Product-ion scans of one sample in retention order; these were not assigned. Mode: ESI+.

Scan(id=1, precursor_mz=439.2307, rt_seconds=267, mass_to_charge=np.array([125.098, 163.064, 217.142, 273.148, 289.173, 294.114, 312.125, 436.279, 437.268, 439.230]), relInt=np.array([5, 4, 6, 5, 7, 13, 14, 9, 16, 100]))

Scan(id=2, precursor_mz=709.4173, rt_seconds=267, mass_to_charge=np.array([199.137, 203.107, 269.080, 365.226, 400.175, 611.421, 647.372, 706.418, 707.400, 709.416]), relInt=np.array([12, 13, 12, 12, 16, 13, 15, 28, 48, 100]))

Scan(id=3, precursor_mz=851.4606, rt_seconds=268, mass_to_charge=np.array([165.092, 245.139, 437.142, 439.226, 847.510, 848.327, 848.484, 849.408, 849.498, 851.461]), relInt=np.array([5, 6, 5, 5, 5, 4, 5, 5, 7, 100]))

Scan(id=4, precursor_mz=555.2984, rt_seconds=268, mass_to_charge=np.array([133.081, 187.130, 192.126, 215.132, 227.125, 535.320, 552.319, 553.281, 553.327, 555.305]), relInt=np.array([18, 33, 26, 25, 17, 24, 43, 54, 36, 100]))

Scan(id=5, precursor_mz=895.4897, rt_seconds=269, mass_to_charge=np.array([133.100, 421.224, 439.235, 607.332, 886.945, 891.495, 892.514, 893.495, 893.549, 895.486]), relInt=np.array([6, 4, 5, 5, 4, 6, 7, 7, 6, 100]))

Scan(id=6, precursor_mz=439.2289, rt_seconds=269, mass_to_charge=np.array([163.063, 246.150, 285.023, 294.116, 312.123, 423.124, 436.277, 437.212, 437.260, 439.230]), relInt=np.array([8, 7, 5, 13, 7, 11, 9, 5, 8, 100]))

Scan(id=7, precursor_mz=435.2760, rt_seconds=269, mass_to_charge=np.array([109.100, 171.100, 189.110, 227.127, 245.141, 259.162, 307.183, 400.248, 433.250, 435.271]), relInt=np.array([4, 3, 3, 7, 5, 4, 3, 3, 11, 100]))

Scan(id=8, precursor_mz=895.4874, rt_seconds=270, mass_to_charge=np.array([209.127, 215.124, 216.132, 227.056, 417.215, 891.459, 892.520, 893.455, 893.529, 895.484]), relInt=np.array([3, 4, 3, 3, 3, 5, 3, 8, 9, 100]))

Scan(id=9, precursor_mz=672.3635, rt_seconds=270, mass_to_charge=np.array([89.062, 199.134, 201.111, 215.128, 421.192, 437.212, 669.364, 669.888, 670.373, 672.356]), relInt=np.array([19, 21, 41, 23, 17, 18, 52, 31, 34, 100]))

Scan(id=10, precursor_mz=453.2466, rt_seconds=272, mass_to_charge=np.array([91.062, 209.117, 242.166, 267.122, 331.106, 341.240, 439.235, 451.233, 451.269, 453.244]), relInt=np.array([5, 8, 5, 6, 5, 9, 5, 7, 13, 100]))

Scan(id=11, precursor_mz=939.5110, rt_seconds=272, mass_to_charge=np.array([137.062, 215.129, 277.159, 398.136, 439.239, 508.179, 935.563, 936.495, 937.555, 939.514]), relInt=np.array([2, 10, 3, 3, 3, 3, 9, 5, 6, 100]))

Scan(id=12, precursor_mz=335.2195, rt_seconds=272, mass_to_charge=np.array([161.064, 176.078, 213.154, 213.183, 247.122, 291.131, 331.212, 333.164, 333.207, 335.217]), relInt=np.array([15, 8, 11, 11, 9, 10, 9, 15, 29, 100]))

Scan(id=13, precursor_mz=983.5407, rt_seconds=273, mass_to_charge=np.array([215.124, 229.160, 469.235, 515.288, 517.309, 529.339, 979.522, 979.582, 980.578, 983.537]), relInt=np.array([6, 3, 4, 3, 3, 5, 4, 5, 6, 100]))

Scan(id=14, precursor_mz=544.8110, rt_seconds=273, mass_to_charge=np.array([171.098, 215.128, 227.130, 279.126, 489.354, 518.292, 527.285, 542.301, 543.242, 543.304]), relInt=np.array([15, 100, 14, 19, 13, 13, 19, 15, 17, 25]))

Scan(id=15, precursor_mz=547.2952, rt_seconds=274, mass_to_charge=np.array([125.098, 133.088, 215.127, 216.129, 303.179, 391.222, 544.286, 544.779, 545.293, 547.290]), relInt=np.array([28, 13, 100, 16, 14, 15, 29, 20, 31, 88]))

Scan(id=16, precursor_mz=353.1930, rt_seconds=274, mass_to_charge=np.array([107.083, 109.104, 111.111, 121.102, 125.098, 167.109, 187.144, 271.152, 351.207, 353.192]), relInt=np.array([24, 14, 14, 12, 16, 43, 11, 12, 16, 100]))

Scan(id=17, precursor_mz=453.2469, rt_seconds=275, mass_to_charge=np.array([153.092, 183.011, 195.103, 227.129, 267.203, 321.197, 367.180, 451.152, 451.267, 453.245]), relInt=np.array([4, 4, 4, 6, 4, 3, 3, 4, 28, 100]))

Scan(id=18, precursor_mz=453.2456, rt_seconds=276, mass_to_charge=np.array([125.098, 139.077, 223.010, 227.065, 227.130, 417.259, 437.276, 451.260, 451.307, 453.247]), relInt=np.array([6, 5, 4, 4, 11, 4, 5, 13, 6, 100]))

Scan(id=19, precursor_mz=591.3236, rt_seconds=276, mass_to_charge=np.array([89.058, 125.093, 133.087, 215.128, 216.129, 588.317, 588.833, 589.298, 589.340, 591.318]), relInt=np.array([10, 12, 12, 62, 10, 18, 11, 17, 12, 100]))

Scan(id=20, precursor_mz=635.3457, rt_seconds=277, mass_to_charge=np.array([121.077, 189.110, 215.127, 303.181, 391.230, 615.341, 632.333, 632.855, 633.360, 635.345]), relInt=np.array([4, 6, 31, 4, 4, 4, 19, 21, 16, 100]))

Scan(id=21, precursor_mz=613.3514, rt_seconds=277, mass_to_charge=np.array([133.089, 189.112, 215.129, 259.153, 303.180, 593.328, 610.322, 610.821, 611.304, 611.345]), relInt=np.array([22, 18, 100, 17, 11, 11, 36, 19, 26, 18]))

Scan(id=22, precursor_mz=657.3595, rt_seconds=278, mass_to_charge=np.array([89.059, 125.097, 215.127, 216.132, 654.345, 654.446, 654.871, 655.340, 655.380, 657.355]), relInt=np.array([5, 8, 54, 13, 22, 5, 12, 18, 20, 100]))

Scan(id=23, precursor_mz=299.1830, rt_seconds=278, mass_to_charge=np.array([81.072, 123.010, 125.060, 177.090, 205.097, 253.192, 255.128, 277.134, 279.213, 299.184]), relInt=np.array([8, 5, 7, 5, 5, 7, 4, 5, 5, 100]))

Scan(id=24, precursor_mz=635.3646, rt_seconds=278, mass_to_charge=np.array([171.098, 189.116, 215.127, 216.130, 259.153, 319.223, 615.340, 632.323, 632.872, 633.357]), relInt=np.array([17, 27, 100, 16, 18, 15, 21, 19, 23, 70]))

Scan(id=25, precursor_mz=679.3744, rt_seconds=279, mass_to_charge=np.array([125.098, 133.085, 215.128, 216.132, 347.207, 659.363, 676.355, 676.886, 677.393, 679.369]), relInt=np.array([10, 8, 75, 9, 8, 9, 14, 23, 22, 100]))

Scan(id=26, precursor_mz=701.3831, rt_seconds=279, mass_to_charge=np.array([89.060, 215.129, 216.130, 259.155, 681.383, 698.387, 698.901, 699.331, 699.404, 701.386]), relInt=np.array([13, 67, 11, 14, 13, 13, 34, 13, 32, 100]))

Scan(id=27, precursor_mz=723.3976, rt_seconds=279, mass_to_charge=np.array([143.106, 215.128, 216.133, 705.425, 719.327, 720.382, 720.477, 720.913, 721.414, 723.395]), relInt=np.array([5, 39, 7, 6, 6, 23, 5, 34, 41, 100]))

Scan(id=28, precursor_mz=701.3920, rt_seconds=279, mass_to_charge=np.array([171.141, 177.112, 197.122, 215.128, 216.132, 259.157, 690.896, 698.373, 698.901, 699.402]), relInt=np.array([20, 25, 21, 100, 24, 27, 20, 53, 77, 75]))

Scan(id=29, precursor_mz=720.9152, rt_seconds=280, mass_to_charge=np.array([133.085, 215.129, 216.135, 703.382, 703.444, 717.391, 718.392, 718.424, 719.387, 720.919]), relInt=np.array([34, 100, 27, 16, 16, 28, 27, 32, 40, 23]))

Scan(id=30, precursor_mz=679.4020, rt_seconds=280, mass_to_charge=np.array([87.042, 199.128, 215.129, 227.128, 246.150, 659.387, 676.365, 676.864, 677.395, 677.872]), relInt=np.array([13, 19, 100, 14, 18, 15, 41, 34, 49, 19]))

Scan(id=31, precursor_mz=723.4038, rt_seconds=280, mass_to_charge=np.array([171.140, 199.134, 215.126, 216.140, 720.380, 720.421, 720.468, 720.895, 721.419, 723.399]), relInt=np.array([17, 18, 49, 13, 27, 20, 17, 18, 38, 100]))

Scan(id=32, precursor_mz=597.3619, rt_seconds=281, mass_to_charge=np.array([183.105, 225.145, 245.062, 283.160, 334.215, 387.203, 409.251, 515.289, 595.341, 597.362]), relInt=np.array([9, 10, 9, 9, 9, 10, 17, 9, 58, 100]))

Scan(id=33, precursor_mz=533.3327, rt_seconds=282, mass_to_charge=np.array([227.126, 355.214, 373.221, 374.225, 387.236, 497.307, 515.325, 516.322, 518.322, 531.300]), relInt=np.array([33, 23, 100, 21, 40, 20, 68, 20, 23, 48]))

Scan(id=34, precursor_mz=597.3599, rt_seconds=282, mass_to_charge=np.array([121.102, 171.101, 215.129, 227.129, 423.197, 424.204, 594.361, 595.346, 595.403, 597.359]), relInt=np.array([13, 18, 24, 15, 14, 14, 23, 62, 21, 100]))

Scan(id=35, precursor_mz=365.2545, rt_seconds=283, mass_to_charge=np.array([81.071, 127.113, 171.137, 172.140, 175.112, 243.084, 346.214, 348.219, 357.726, 363.224]), relInt=np.array([6, 7, 100, 13, 7, 7, 9, 6, 7, 12]))

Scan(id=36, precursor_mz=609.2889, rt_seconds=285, mass_to_charge=np.array([133.085, 209.077, 215.125, 413.208, 421.177, 423.197, 606.321, 607.292, 607.346, 609.288]), relInt=np.array([4, 4, 8, 4, 7, 6, 9, 8, 18, 100]))

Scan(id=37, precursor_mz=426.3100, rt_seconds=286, mass_to_charge=np.array([91.049, 171.137, 218.103, 278.154, 339.727, 407.178, 409.287, 423.822, 424.307, 426.315]), relInt=np.array([8, 100, 9, 11, 9, 9, 12, 8, 10, 43]))

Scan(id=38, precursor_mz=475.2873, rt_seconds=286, mass_to_charge=np.array([99.049, 163.109, 193.127, 259.153, 386.682, 443.177, 455.343, 473.254, 473.298, 475.289]), relInt=np.array([2, 2, 2, 2, 2, 2, 2, 8, 3, 100]))

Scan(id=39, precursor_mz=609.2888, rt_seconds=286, mass_to_charge=np.array([135.117, 209.078, 246.152, 337.242, 421.177, 605.839, 606.347, 607.304, 607.352, 609.288]), relInt=np.array([8, 9, 9, 8, 8, 11, 11, 12, 27, 100]))

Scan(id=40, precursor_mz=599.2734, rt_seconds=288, mass_to_charge=np.array([125.101, 171.103, 199.136, 227.061, 323.187, 409.181, 425.182, 578.341, 597.326, 599.274]), relInt=np.array([21, 25, 44, 21, 18, 18, 20, 19, 73, 100]))

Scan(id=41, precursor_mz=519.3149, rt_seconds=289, mass_to_charge=np.array([89.059, 133.083, 205.111, 215.115, 215.136, 359.245, 367.211, 517.278, 517.314, 519.319]), relInt=np.array([4, 4, 4, 3, 5, 3, 4, 16, 19, 100]))

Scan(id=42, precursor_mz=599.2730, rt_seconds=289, mass_to_charge=np.array([157.091, 199.131, 215.128, 411.174, 439.171, 583.347, 596.336, 597.294, 597.332, 599.274]), relInt=np.array([20, 64, 49, 35, 24, 21, 54, 54, 83, 100]))

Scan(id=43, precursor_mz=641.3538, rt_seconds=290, mass_to_charge=np.array([151.111, 215.130, 227.127, 335.232, 567.279, 630.348, 638.364, 638.868, 639.361, 641.346]), relInt=np.array([11, 11, 14, 11, 13, 13, 60, 51, 54, 100]))

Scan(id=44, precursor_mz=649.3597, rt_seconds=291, mass_to_charge=np.array([171.139, 187.133, 199.134, 646.359, 646.854, 646.883, 647.348, 647.407, 647.443, 649.362]), relInt=np.array([27, 13, 33, 34, 17, 18, 35, 20, 15, 100]))

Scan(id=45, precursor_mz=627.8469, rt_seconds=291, mass_to_charge=np.array([133.085, 171.137, 199.133, 215.130, 227.132, 607.339, 624.346, 625.327, 626.323, 627.849]), relInt=np.array([35, 50, 33, 57, 26, 27, 30, 78, 69, 100]))

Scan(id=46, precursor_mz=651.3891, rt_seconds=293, mass_to_charge=np.array([155.106, 199.135, 215.128, 333.204, 555.973, 559.333, 648.326, 649.360, 649.855, 651.398]), relInt=np.array([10, 18, 14, 20, 10, 10, 11, 89, 54, 100]))

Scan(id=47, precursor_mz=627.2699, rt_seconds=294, mass_to_charge=np.array([213.111, 227.059, 227.120, 245.068, 439.161, 457.189, 624.032, 625.036, 625.320, 627.265]), relInt=np.array([11, 16, 11, 11, 16, 11, 45, 13, 29, 100]))

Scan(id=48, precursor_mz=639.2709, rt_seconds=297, mass_to_charge=np.array([109.103, 183.137, 227.129, 245.138, 635.885, 636.358, 636.410, 637.361, 637.433, 639.270]), relInt=np.array([28, 30, 34, 33, 43, 28, 70, 52, 30, 100]))

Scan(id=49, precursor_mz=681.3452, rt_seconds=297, mass_to_charge=np.array([133.086, 215.134, 493.251, 678.307, 678.392, 678.892, 679.328, 679.405, 679.453, 681.348]), relInt=np.array([14, 33, 13, 13, 19, 18, 40, 43, 51, 100]))

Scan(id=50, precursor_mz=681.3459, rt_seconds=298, mass_to_charge=np.array([199.133, 215.128, 605.347, 677.877, 678.391, 678.885, 679.362, 679.420, 679.467, 681.347]), relInt=np.array([22, 18, 19, 23, 31, 29, 39, 33, 77, 100]))

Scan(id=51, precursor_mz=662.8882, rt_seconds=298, mass_to_charge=np.array([163.113, 171.099, 227.129, 337.234, 415.228, 623.336, 659.399, 660.356, 661.383, 662.884]), relInt=np.array([37, 28, 69, 27, 37, 40, 40, 53, 87, 100]))

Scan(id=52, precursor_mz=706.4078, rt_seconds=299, mass_to_charge=np.array([89.057, 277.216, 393.224, 591.330, 703.388, 703.931, 704.399, 704.427, 704.894, 706.411]), relInt=np.array([20, 12, 12, 10, 28, 25, 12, 19, 19, 100]))

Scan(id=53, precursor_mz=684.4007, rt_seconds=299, mass_to_charge=np.array([189.109, 215.129, 237.150, 585.827, 681.343, 681.415, 681.883, 682.346, 682.365, 684.398]), relInt=np.array([21, 50, 26, 28, 53, 27, 22, 44, 43, 100]))

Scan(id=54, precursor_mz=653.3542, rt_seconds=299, mass_to_charge=np.array([155.105, 215.129, 227.126, 409.217, 493.248, 650.440, 651.305, 651.365, 651.409, 653.355]), relInt=np.array([16, 27, 18, 13, 12, 13, 15, 45, 23, 100]))

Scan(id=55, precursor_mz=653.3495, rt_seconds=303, mass_to_charge=np.array([171.101, 184.073, 227.125, 251.162, 337.237, 649.869, 650.367, 650.436, 651.372, 653.349]), relInt=np.array([10, 16, 19, 8, 11, 7, 9, 8, 42, 100]))

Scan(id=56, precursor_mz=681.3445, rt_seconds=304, mass_to_charge=np.array([184.073, 267.120, 641.290, 678.357, 678.403, 678.884, 679.341, 679.401, 679.462, 681.347]), relInt=np.array([12, 11, 6, 13, 15, 7, 24, 19, 27, 100]))

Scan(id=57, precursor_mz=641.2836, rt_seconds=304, mass_to_charge=np.array([227.059, 227.127, 245.067, 263.078, 301.096, 453.179, 471.190, 638.378, 639.353, 641.286]), relInt=np.array([23, 45, 13, 11, 12, 45, 13, 11, 17, 100]))

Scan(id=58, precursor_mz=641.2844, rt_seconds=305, mass_to_charge=np.array([209.046, 227.060, 227.128, 245.069, 263.081, 453.181, 454.186, 638.837, 639.336, 641.286]), relInt=np.array([14, 24, 33, 22, 14, 50, 12, 13, 11, 100]))

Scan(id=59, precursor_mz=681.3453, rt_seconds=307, mass_to_charge=np.array([215.127, 437.217, 493.242, 494.234, 678.395, 678.894, 679.324, 679.387, 679.457, 681.342]), relInt=np.array([7, 5, 8, 5, 10, 5, 17, 19, 59, 100]))

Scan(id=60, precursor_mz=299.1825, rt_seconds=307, mass_to_charge=np.array([95.084, 99.083, 151.112, 155.109, 253.174, 261.220, 263.202, 280.184, 281.216, 299.182]), relInt=np.array([16, 12, 11, 14, 9, 10, 10, 13, 30, 100]))

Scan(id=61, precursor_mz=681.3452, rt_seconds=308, mass_to_charge=np.array([81.070, 437.214, 493.236, 677.878, 678.400, 678.443, 678.879, 679.380, 679.461, 681.343]), relInt=np.array([5, 12, 10, 4, 10, 8, 6, 13, 100, 82]))

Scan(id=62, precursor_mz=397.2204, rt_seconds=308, mass_to_charge=np.array([95.082, 97.102, 109.066, 183.066, 191.967, 275.087, 333.173, 361.207, 395.196, 397.220]), relInt=np.array([9, 16, 9, 11, 10, 10, 11, 10, 11, 100]))

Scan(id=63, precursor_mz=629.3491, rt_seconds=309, mass_to_charge=np.array([215.131, 227.127, 245.136, 369.227, 469.239, 611.337, 626.323, 627.328, 627.358, 629.355]), relInt=np.array([31, 53, 32, 46, 61, 44, 100, 61, 50, 65]))

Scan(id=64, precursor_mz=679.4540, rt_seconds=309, mass_to_charge=np.array([215.128, 253.146, 676.368, 676.859, 676.911, 677.324, 677.384, 677.450, 677.881, 679.462]), relInt=np.array([14, 9, 34, 23, 11, 17, 32, 9, 10, 100]))

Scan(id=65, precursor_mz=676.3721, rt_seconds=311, mass_to_charge=np.array([215.129, 225.120, 277.102, 657.334, 672.884, 673.385, 673.877, 674.359, 674.407, 676.364]), relInt=np.array([72, 15, 20, 20, 20, 47, 42, 59, 20, 100]))

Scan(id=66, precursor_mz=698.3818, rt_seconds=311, mass_to_charge=np.array([125.095, 197.117, 215.130, 383.253, 695.394, 695.454, 695.880, 696.376, 696.431, 698.377]), relInt=np.array([24, 23, 68, 20, 40, 20, 29, 45, 21, 100]))

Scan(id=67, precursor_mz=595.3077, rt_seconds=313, mass_to_charge=np.array([177.114, 215.130, 227.131, 407.204, 540.386, 578.342, 592.362, 593.332, 593.410, 595.310]), relInt=np.array([6, 9, 9, 12, 8, 8, 13, 33, 7, 100]))

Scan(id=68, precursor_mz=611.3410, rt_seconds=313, mass_to_charge=np.array([125.092, 127.076, 215.126, 227.128, 239.132, 409.221, 608.315, 609.334, 609.400, 611.335]), relInt=np.array([13, 11, 14, 10, 12, 11, 18, 56, 17, 100]))

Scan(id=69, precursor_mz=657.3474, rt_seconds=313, mass_to_charge=np.array([227.127, 397.220, 415.237, 469.246, 639.344, 653.877, 654.385, 654.872, 655.324, 655.379]), relInt=np.array([100, 38, 36, 51, 24, 24, 78, 39, 28, 45]))

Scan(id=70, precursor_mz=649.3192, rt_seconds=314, mass_to_charge=np.array([89.058, 201.046, 215.127, 249.108, 337.106, 461.216, 611.352, 646.350, 647.383, 649.320]), relInt=np.array([5, 5, 8, 10, 5, 9, 5, 9, 21, 100]))

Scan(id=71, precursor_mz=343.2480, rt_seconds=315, mass_to_charge=np.array([83.086, 97.098, 105.046, 121.085, 125.096, 127.110, 131.050, 201.159, 323.175, 343.244]), relInt=np.array([11, 14, 9, 13, 20, 14, 9, 12, 10, 100]))

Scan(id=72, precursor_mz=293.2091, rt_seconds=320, mass_to_charge=np.array([121.074, 137.061, 139.042, 149.099, 153.043, 205.140, 223.040, 275.095, 277.211, 293.210]), relInt=np.array([9, 7, 8, 8, 9, 8, 8, 8, 20, 100]))

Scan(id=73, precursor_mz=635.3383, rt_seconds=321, mass_to_charge=np.array([215.127, 249.110, 404.249, 409.218, 411.227, 632.369, 632.855, 633.360, 633.432, 635.341]), relInt=np.array([5, 12, 5, 6, 5, 12, 5, 24, 7, 100]))

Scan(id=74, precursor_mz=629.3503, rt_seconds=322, mass_to_charge=np.array([171.103, 227.129, 369.232, 423.241, 441.244, 593.338, 611.344, 612.345, 626.359, 627.364]), relInt=np.array([29, 32, 30, 29, 57, 31, 58, 26, 32, 100]))

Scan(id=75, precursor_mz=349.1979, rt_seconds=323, mass_to_charge=np.array([79.056, 147.086, 201.037, 212.088, 233.066, 258.118, 287.171, 291.160, 347.220, 349.201]), relInt=np.array([7, 9, 7, 7, 9, 7, 8, 11, 11, 100]))

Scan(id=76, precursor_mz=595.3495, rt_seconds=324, mass_to_charge=np.array([215.131, 227.131, 337.235, 409.201, 435.237, 587.338, 587.372, 592.352, 593.327, 595.344]), relInt=np.array([4, 4, 6, 5, 6, 5, 5, 9, 23, 100]))

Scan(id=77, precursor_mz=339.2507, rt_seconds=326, mass_to_charge=np.array([121.101, 133.092, 137.133, 176.098, 259.138, 322.281, 337.203, 337.240, 337.266, 339.248]), relInt=np.array([5, 6, 5, 6, 5, 9, 6, 9, 6, 100]))

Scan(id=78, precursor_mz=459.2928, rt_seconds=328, mass_to_charge=np.array([125.100, 127.111, 147.117, 181.055, 442.350, 443.349, 457.239, 457.309, 457.765, 459.291]), relInt=np.array([7, 8, 7, 9, 10, 12, 11, 16, 8, 100]))

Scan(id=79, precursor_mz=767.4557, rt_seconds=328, mass_to_charge=np.array([89.063, 199.136, 227.129, 763.389, 763.447, 764.449, 764.951, 765.433, 765.499, 767.455]), relInt=np.array([6, 6, 9, 7, 16, 23, 10, 36, 9, 100]))

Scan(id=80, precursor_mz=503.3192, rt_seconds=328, mass_to_charge=np.array([133.089, 289.201, 319.236, 327.273, 488.334, 500.280, 500.359, 501.281, 501.325, 503.321]), relInt=np.array([6, 6, 6, 6, 6, 6, 5, 12, 13, 100]))

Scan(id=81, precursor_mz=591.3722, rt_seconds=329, mass_to_charge=np.array([127.110, 171.139, 178.114, 339.196, 411.324, 573.381, 589.342, 589.406, 589.844, 591.373]), relInt=np.array([16, 18, 16, 15, 18, 15, 68, 24, 24, 100]))

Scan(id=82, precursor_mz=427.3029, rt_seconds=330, mass_to_charge=np.array([101.023, 135.081, 185.098, 195.112, 205.049, 208.952, 227.062, 425.219, 425.279, 427.303]), relInt=np.array([6, 6, 6, 9, 6, 7, 6, 11, 19, 100]))

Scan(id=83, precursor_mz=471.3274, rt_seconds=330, mass_to_charge=np.array([203.177, 215.126, 387.162, 428.180, 456.215, 460.294, 468.275, 468.799, 469.318, 471.330]), relInt=np.array([4, 5, 5, 5, 4, 5, 4, 5, 33, 100]))

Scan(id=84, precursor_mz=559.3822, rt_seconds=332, mass_to_charge=np.array([125.099, 147.081, 227.132, 245.136, 539.357, 541.354, 556.328, 556.359, 557.361, 559.382]), relInt=np.array([4, 3, 9, 6, 3, 3, 5, 7, 13, 100]))

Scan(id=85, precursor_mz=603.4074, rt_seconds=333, mass_to_charge=np.array([125.094, 168.113, 415.236, 583.358, 600.305, 600.368, 600.410, 601.347, 601.391, 603.407]), relInt=np.array([7, 4, 6, 5, 5, 13, 5, 11, 19, 100]))

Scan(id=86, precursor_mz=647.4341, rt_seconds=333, mass_to_charge=np.array([181.119, 193.122, 259.167, 309.190, 323.255, 644.397, 644.846, 645.397, 645.837, 647.433]), relInt=np.array([5, 5, 7, 4, 4, 13, 9, 20, 4, 100]))

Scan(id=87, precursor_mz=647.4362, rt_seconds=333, mass_to_charge=np.array([184.083, 253.159, 454.346, 611.424, 636.386, 644.377, 644.409, 645.027, 645.411, 647.436]), relInt=np.array([9, 9, 10, 9, 9, 12, 11, 9, 31, 100]))

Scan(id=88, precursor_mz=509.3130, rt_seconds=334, mass_to_charge=np.array([89.061, 125.095, 183.139, 227.089, 242.082, 339.198, 351.157, 507.287, 507.316, 509.309]), relInt=np.array([8, 8, 7, 7, 8, 7, 7, 12, 17, 100]))

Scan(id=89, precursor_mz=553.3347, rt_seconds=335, mass_to_charge=np.array([81.071, 119.085, 169.125, 227.127, 227.172, 291.193, 550.836, 551.315, 551.353, 553.337]), relInt=np.array([12, 10, 10, 8, 10, 21, 8, 33, 37, 100]))

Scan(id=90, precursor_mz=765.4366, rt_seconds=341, mass_to_charge=np.array([133.089, 155.104, 177.110, 275.205, 294.219, 437.208, 761.474, 762.402, 763.448, 765.442]), relInt=np.array([11, 15, 9, 9, 8, 12, 8, 16, 32, 100]))

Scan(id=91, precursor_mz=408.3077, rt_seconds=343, mass_to_charge=np.array([83.021, 136.063, 139.076, 240.982, 273.143, 275.994, 282.159, 305.184, 365.145, 408.311]), relInt=np.array([6, 8, 6, 7, 7, 8, 7, 8, 10, 100]))

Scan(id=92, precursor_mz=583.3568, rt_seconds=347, mass_to_charge=np.array([89.061, 239.147, 245.142, 267.157, 307.264, 563.368, 580.350, 580.842, 581.351, 583.361]), relInt=np.array([12, 11, 12, 13, 18, 13, 41, 12, 38, 100]))

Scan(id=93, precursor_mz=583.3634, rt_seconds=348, mass_to_charge=np.array([95.086, 133.087, 231.115, 307.269, 563.359, 567.413, 580.351, 580.847, 581.340, 583.368]), relInt=np.array([8, 12, 8, 11, 12, 9, 33, 21, 38, 100]))

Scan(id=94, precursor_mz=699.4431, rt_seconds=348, mass_to_charge=np.array([199.135, 435.304, 605.427, 695.888, 696.405, 697.334, 697.379, 697.423, 697.903, 699.443]), relInt=np.array([6, 4, 11, 5, 11, 4, 11, 14, 5, 100]))

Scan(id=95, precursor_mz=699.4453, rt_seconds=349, mass_to_charge=np.array([101.059, 245.141, 605.429, 665.399, 671.400, 696.332, 696.398, 696.892, 697.411, 699.440]), relInt=np.array([6, 5, 9, 6, 8, 6, 9, 6, 26, 100]))

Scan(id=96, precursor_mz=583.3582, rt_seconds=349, mass_to_charge=np.array([89.063, 129.074, 133.102, 169.127, 213.153, 307.262, 580.349, 581.339, 581.383, 583.364]), relInt=np.array([13, 9, 11, 10, 11, 15, 26, 50, 26, 100]))

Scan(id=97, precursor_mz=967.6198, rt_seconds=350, mass_to_charge=np.array([133.088, 385.192, 789.464, 869.581, 870.609, 963.591, 964.570, 965.523, 965.610, 967.616]), relInt=np.array([4, 4, 4, 8, 4, 15, 7, 6, 15, 100]))

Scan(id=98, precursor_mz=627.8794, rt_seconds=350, mass_to_charge=np.array([307.268, 482.830, 624.367, 624.858, 625.046, 625.359, 625.403, 625.882, 626.366, 627.881]), relInt=np.array([30, 20, 37, 26, 42, 37, 48, 39, 48, 100]))

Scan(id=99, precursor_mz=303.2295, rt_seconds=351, mass_to_charge=np.array([84.088, 107.087, 123.081, 173.074, 226.101, 241.205, 272.194, 283.213, 301.218, 303.227]), relInt=np.array([7, 7, 6, 8, 7, 8, 9, 8, 6, 100]))

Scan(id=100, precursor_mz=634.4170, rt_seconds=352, mass_to_charge=np.array([142.089, 154.087, 172.094, 454.352, 455.357, 472.372, 616.392, 618.417, 631.381, 631.421]), relInt=np.array([10, 53, 8, 100, 34, 17, 8, 10, 12, 14]))
